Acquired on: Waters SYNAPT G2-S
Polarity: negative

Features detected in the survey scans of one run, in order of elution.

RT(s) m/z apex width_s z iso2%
390 834.520 2.9e2 12 - -
390 176.960 2.2e2 15 - -
391 442.893 2.6e2 19 - -
393 298.942 6.9e2 21 - -
393 366.928 4.8e2 9 - -
393 444.864 3.1e2 22 - -
393 284.267 2.8e2 12 - -
393 460.870 2.4e2 16 - -
394 588.895 1.2e3 21 - -
394 434.915 3.6e2 22 - -
394 650.867 3.3e2 33 - -
394 148.900 3.1e2 13 - -
394 716.227 2.9e2 12 - -
394 528.859 2.7e2 17 - -
395 150.002 1.1e3 5 - -
395 834.525 5.8e2 8 - -
395 656.883 5.6e2 9 - -
395 430.835 3.5e2 10 - -
395 602.862 2.7e2 7 - -
395 388.913 2.5e2 20 - -
396 582.879 6.6e2 27 - -
396 440.886 4.0e2 12 - -
396 887.549 3.2e2 5 - -
396 274.881 3.1e2 8 - -
396 618.829 3.0e2 14 - -
396 227.089 2.7e2 15 - -
396 578.868 2.3e2 16 - -
396 160.893 2.2e2 45 - -
396 510.879 2.1e2 21 - -
396 159.102 2.0e2 14 - -
397 520.909 1.5e3 24 - -
397 154.947 9.1e2 70 - -
397 238.931 7.2e2 20 - -
397 524.885 5.1e2 23 - -
397 466.889 3.8e2 19 - -
397 134.007 3.6e2 7 - -
397 300.906 2.9e2 6 - -
397 602.825 2.6e2 8 - -
397 428.895 2.6e2 12 - -
397 394.889 2.4e2 23 - -
397 308.916 2.3e2 16 - -
397 228.892 2.2e2 10 - -
398 197.951 1.5e3 6 - -
398 446.905 1.0e3 54 - -
398 304.914 8.9e2 43 - -
398 157.012 4.4e2 19 - -
398 382.900 4.3e2 6 - -
398 284.931 4.0e2 10 - -
398 534.841 3.8e2 18 - -
398 256.909 2.8e2 11 - -
398 237.871 2.3e2 10 - -
398 375.165 2.2e2 9 - -
399 224.938 8.4e2 23 - -
399 330.914 5.9e2 10 - -
399 478.291 3.2e2 14 - -
399 162.968 2.6e2 19 - -
399 254.906 2.6e2 16 - -
399 444.869 2.1e2 9 - -
400 496.236 1.3e3 4 - -
400 309.101 1.2e3 4 - -
400 450.881 1.0e3 23 - -
400 297.613 4.0e2 9 - -
400 330.880 4.0e2 38 - -
400 786.226 2.4e2 13 - -
400 648.242 2.4e2 9 - -
400 222.961 2.2e2 18 - -
401 273.062 8.4e2 24 1 -
401 556.258 8.1e2 5 1 -
401 542.278 4.9e2 11 - -
401 255.053 3.9e2 11 - -
401 292.986 2.6e2 21 - -
402 232.924 8.4e2 23 - -
402 255.113 5.4e2 9 - -
402 511.037 2.5e2 14 - -
402 87.009 2.3e2 28 - -
403 810.536 6.9e2 10 - -
403 886.552 6.5e2 10 - -
403 528.262 4.7e2 6 - -
403 262.926 3.2e2 24 - -
403 375.065 2.9e2 13 - -
403 221.118 2.8e2 14 - -
403 158.979 2.5e2 9 - -
403 104.954 2.4e2 15 - -
403 226.878 2.4e2 25 - -
403 307.077 2.4e2 7 - -
405 239.090 1.0e3 11 1 -
405 510.253 9.9e2 4 - -
405 834.530 7.4e2 9 - -
405 443.051 3.4e2 11 - -
405 225.112 3.0e2 22 - -
405 257.082 2.9e2 9 - -
405 237.075 2.7e2 18 - -
405 602.830 2.4e2 18 - -
405 186.930 2.1e2 30 - -
406 534.874 3.5e2 24 - -
406 300.911 2.8e2 10 - -
406 240.870 2.7e2 22 - -
406 238.870 2.2e2 22 - -
407 502.901 3.2e2 20 - -
407 528.854 2.6e2 17 - -
